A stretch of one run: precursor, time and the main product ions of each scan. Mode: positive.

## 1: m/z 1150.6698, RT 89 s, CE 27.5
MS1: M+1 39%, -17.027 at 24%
[83.956,281] [87.045,328] [89.060,999] [91.949,793] [91.955,669]
[130.997,265] [133.087,945] [593.968,305]

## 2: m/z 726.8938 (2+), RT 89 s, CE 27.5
[120.565,579] [133.086,999] [170.017,417] [186.261,465] [243.702,490]
[383.946,445] [459.231,490] [1112.965,494] [1184.218,547] [1184.499,566]
[1365.655,578]

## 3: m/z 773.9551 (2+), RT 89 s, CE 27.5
[133.087,999] [177.113,399] [179.883,168] [348.985,194] [362.993,202]
[676.418,212] [685.960,259] [821.432,232] [825.335,194] [1319.854,266]
[1507.873,321] [1508.869,403]

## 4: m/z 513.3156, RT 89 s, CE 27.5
[57.018,215] [73.938,203] [91.950,411] [104.107,358] [113.059,191]
[123.881,208] [140.078,235] [165.989,205] [184.074,999] [185.078,283]
[199.159,245] [345.199,250]

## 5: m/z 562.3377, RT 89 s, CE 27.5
[53.996,208] [60.964,262] [91.950,999] [169.950,267] [171.167,296]
[225.256,311]

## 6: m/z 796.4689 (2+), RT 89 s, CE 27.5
[114.113,143] [133.086,999] [177.113,335] [209.123,203] [233.336,180]
[271.968,199] [493.456,254]

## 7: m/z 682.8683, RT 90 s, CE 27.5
[89.060,606] [91.948,463] [91.954,707] [114.864,218] [120.962,197]
[315.081,917] [316.085,382] [390.984,999]

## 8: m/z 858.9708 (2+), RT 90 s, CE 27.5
[210.462,577] [222.385,592] [231.394,660] [1161.070,999]

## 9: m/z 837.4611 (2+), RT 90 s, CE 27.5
[122.651,405] [132.063,410] [170.531,417] [190.773,470] [192.278,454]
[200.636,514] [201.008,553] [340.123,680] [496.812,728] [669.340,958]
[806.401,886] [846.740,869] [1378.402,999]

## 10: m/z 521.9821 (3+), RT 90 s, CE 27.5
[110.087,449] [110.812,425] [130.622,466] [182.349,632] [242.424,731]
[244.171,615] [266.634,800] [405.232,838] [622.517,861] [1122.581,999]

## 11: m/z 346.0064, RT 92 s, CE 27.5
[80.049,287] [91.951,342] [112.100,322] [117.932,324] [236.948,362]
[301.995,391] [302.032,999]

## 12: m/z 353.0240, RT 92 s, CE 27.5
[87.906,145] [91.954,178] [123.138,176] [165.979,269] [167.995,178]
[183.991,161] [239.069,246] [265.048,467] [309.037,999] [327.050,282]

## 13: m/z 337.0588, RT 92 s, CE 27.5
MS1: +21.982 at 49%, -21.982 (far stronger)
[67.892,18] [85.935,18] [91.952,22] [132.004,45] [138.053,64]
[147.162,24] [175.046,32] [203.078,85] [204.025,260] [217.057,29]
[221.089,43] [233.053,57] [247.067,78] [261.145,19] [279.057,148]
[285.011,19] [291.102,23] [337.063,999]

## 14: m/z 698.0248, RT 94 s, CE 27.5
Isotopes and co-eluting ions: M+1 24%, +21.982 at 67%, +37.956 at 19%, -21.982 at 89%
[91.950,384] [124.939,274] [183.990,310] [315.082,999] [353.029,866]
[588.531,299] [623.228,319]

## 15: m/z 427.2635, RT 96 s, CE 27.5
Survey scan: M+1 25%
[91.952,5] [427.268,999]

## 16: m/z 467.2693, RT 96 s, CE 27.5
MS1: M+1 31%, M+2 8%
[51.919,49] [53.938,8] [59.916,9] [91.951,15] [114.064,9]
[196.021,9] [221.112,13] [286.907,10] [406.371,12] [467.274,999]

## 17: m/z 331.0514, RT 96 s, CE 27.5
[81.981,78] [91.952,186] [199.076,147] [211.038,95] [217.086,103]
[225.055,390] [243.066,697] [249.794,85] [261.076,128] [266.082,125]
[269.045,346] [287.056,999] [289.062,84] [305.066,359] [310.072,125]
[331.051,415]

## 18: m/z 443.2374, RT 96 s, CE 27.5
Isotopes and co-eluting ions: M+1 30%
[51.070,210] [69.997,242] [73.984,260] [91.949,643] [227.810,294]
[306.000,307] [365.266,295] [443.239,999]

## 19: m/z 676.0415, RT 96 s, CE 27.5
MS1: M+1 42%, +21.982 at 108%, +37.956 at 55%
[52.908,340] [58.066,606] [91.954,515] [101.860,415] [119.020,468]
[246.034,442] [331.047,999] [455.392,530] [487.134,456] [504.022,568]

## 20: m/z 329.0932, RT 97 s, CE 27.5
[87.068,13] [91.954,39] [117.142,15] [182.043,31] [196.059,25]
[244.066,14] [271.091,54] [280.845,15] [287.057,24] [288.055,26]
[329.097,999]

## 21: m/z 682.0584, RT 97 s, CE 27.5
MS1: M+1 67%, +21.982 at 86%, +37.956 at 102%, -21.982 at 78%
[89.060,73] [91.953,162] [314.832,50] [315.080,999] [345.986,75]

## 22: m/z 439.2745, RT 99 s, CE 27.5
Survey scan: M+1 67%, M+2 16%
[219.175,999] [221.089,22] [221.111,779] [439.280,43]

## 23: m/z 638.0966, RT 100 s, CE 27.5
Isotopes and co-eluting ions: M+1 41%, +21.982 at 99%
[54.902,303] [89.060,393] [91.953,999] [152.908,467] [366.327,404]
[530.474,402] [626.496,433] [635.724,452]

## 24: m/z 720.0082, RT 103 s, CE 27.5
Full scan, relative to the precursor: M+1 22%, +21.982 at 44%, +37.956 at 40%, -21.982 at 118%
[52.954,352] [80.082,437] [91.949,876] [91.955,988] [337.061,999]
[467.809,455] [573.019,914] [606.844,650]

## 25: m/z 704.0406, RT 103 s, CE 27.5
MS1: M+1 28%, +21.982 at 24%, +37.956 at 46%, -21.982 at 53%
[91.949,379] [91.954,360] [103.878,159] [157.101,155] [216.833,194]
[337.061,926] [399.800,177] [405.989,157] [412.967,999] [432.000,155]
[459.185,176] [486.950,175] [557.399,163] [618.167,187]

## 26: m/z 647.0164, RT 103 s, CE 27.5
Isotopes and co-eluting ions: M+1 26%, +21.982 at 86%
[62.051,178] [83.053,177] [91.949,336] [113.107,405] [141.103,706]
[185.093,624] [203.103,417] [239.273,224] [246.312,233] [347.019,999]
[527.913,219] [603.033,519]

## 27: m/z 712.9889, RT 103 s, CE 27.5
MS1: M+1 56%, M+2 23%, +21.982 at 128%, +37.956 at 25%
[51.981,303] [87.922,281] [91.949,999] [91.955,551] [99.886,288]
[133.157,323] [403.494,316] [607.010,375] [615.857,362]

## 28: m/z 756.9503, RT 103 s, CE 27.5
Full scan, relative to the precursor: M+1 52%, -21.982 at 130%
[91.953,454] [339.309,330] [436.349,318] [668.975,999]

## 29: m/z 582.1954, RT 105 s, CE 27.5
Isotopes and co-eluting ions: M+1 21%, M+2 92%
[52.954,402] [64.004,460] [82.990,525] [91.952,999] [93.010,889]
[105.919,509] [193.779,582] [246.732,545] [309.075,622]

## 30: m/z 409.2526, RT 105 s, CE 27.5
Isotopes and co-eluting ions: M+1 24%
[91.954,27] [105.897,13] [157.946,13] [169.140,15] [351.767,14]
[409.257,999]

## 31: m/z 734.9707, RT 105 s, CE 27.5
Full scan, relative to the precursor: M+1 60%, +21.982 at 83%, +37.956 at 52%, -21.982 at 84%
[91.951,999] [144.099,278] [379.256,291] [480.707,297] [688.224,295]
[698.514,306]

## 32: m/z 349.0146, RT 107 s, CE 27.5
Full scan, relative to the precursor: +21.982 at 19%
[50.916,161] [59.947,169] [91.951,355] [95.002,194] [137.066,195]
[233.043,999] [259.025,252] [261.038,533] [305.028,814] [309.292,240]
[349.018,794]

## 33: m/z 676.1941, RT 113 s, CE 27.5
[52.033,265] [91.948,612] [91.954,999] [93.011,751] [155.840,287]
[172.928,312] [303.772,309] [435.345,309] [535.537,382]

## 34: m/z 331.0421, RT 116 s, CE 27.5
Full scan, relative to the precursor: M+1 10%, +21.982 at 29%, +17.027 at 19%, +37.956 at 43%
[63.917,366] [91.953,734] [125.885,426] [225.055,486] [243.067,999]
[284.759,474] [287.056,889]

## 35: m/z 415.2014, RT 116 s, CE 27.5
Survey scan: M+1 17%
[60.043,42] [69.103,45] [91.948,49] [91.953,66] [108.114,39]
[120.082,179] [146.061,55] [163.955,42] [175.088,134] [203.118,999]
[235.092,165] [237.107,135] [359.147,74] [415.206,987]

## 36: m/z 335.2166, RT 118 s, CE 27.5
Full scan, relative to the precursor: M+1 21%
[91.953,13] [204.855,9] [335.220,999]

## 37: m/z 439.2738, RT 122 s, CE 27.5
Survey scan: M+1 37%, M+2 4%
[219.175,999] [221.111,291] [439.279,101]

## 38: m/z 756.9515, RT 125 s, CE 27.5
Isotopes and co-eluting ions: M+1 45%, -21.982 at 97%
[68.970,146] [75.981,177] [89.060,210] [91.952,519] [144.967,172]
[288.298,166] [668.981,999] [689.559,221]

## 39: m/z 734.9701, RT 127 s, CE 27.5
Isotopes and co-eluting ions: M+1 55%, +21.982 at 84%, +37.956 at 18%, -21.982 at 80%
[91.953,999] [183.056,472] [377.259,450] [389.977,524] [503.263,478]
[535.206,471] [646.994,580] [657.779,485]

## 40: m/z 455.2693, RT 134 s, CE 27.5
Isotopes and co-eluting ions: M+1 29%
[120.081,229] [219.175,999] [237.106,151] [455.273,101]

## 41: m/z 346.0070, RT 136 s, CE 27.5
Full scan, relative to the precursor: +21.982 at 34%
[68.970,326] [91.949,391] [115.123,533] [132.004,430] [139.952,285]
[146.020,522] [242.891,385] [279.005,545] [291.973,999] [293.726,380]
[297.945,335] [301.996,539] [302.031,638]

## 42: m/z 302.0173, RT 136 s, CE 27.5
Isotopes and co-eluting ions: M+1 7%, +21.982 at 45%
[70.065,180] [91.953,153] [112.100,999] [115.979,74] [157.007,101]
[159.969,125] [186.046,136] [217.028,148] [243.008,95] [261.019,87]

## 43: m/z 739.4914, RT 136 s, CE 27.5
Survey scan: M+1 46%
[58.015,78] [91.953,176] [128.087,91] [133.120,93] [354.837,120]
[474.285,125] [739.500,999]

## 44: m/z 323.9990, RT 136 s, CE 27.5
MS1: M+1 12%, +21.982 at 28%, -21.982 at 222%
[50.075,201] [75.044,286] [112.042,265] [196.998,450] [239.011,337]
[264.990,755] [301.062,999]

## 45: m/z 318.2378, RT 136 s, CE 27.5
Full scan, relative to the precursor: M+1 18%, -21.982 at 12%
[91.950,48] [91.955,26] [148.878,28] [318.241,999]

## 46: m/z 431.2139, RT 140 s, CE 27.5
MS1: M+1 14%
[91.952,289] [126.948,105] [127.168,116] [146.982,470] [285.243,402]
[345.139,136] [422.410,131] [431.219,999]

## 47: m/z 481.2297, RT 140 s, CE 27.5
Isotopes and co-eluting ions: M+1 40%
[63.889,408] [91.949,999] [91.954,718] [93.967,394] [244.945,494]
[286.685,442] [286.842,466] [311.950,492]

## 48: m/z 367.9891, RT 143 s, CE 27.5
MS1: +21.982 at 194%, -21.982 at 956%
[66.988,293] [91.953,999] [176.889,374] [187.121,414] [188.999,409]
[203.877,394] [256.271,389] [289.834,413] [325.817,354]

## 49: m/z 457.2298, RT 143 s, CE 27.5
[91.950,441] [91.954,400] [122.926,266] [146.982,999] [311.259,692]
[379.749,257] [457.231,942]

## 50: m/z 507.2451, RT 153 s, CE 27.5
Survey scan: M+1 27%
[64.925,60] [91.949,81] [91.954,122] [119.086,68] [146.982,773]
[247.894,58] [361.275,125] [383.256,108] [505.404,62] [507.250,999]

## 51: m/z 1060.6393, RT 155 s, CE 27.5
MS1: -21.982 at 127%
[91.952,859] [104.107,999] [105.110,184] [146.982,170] [208.978,192]
[253.876,189] [457.234,289] [458.234,194] [483.248,227] [507.252,232]
[553.795,175] [620.231,186] [807.433,218]

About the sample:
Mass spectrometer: Thermo Q Exactive Orbitrap
Run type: pooled QC
Sample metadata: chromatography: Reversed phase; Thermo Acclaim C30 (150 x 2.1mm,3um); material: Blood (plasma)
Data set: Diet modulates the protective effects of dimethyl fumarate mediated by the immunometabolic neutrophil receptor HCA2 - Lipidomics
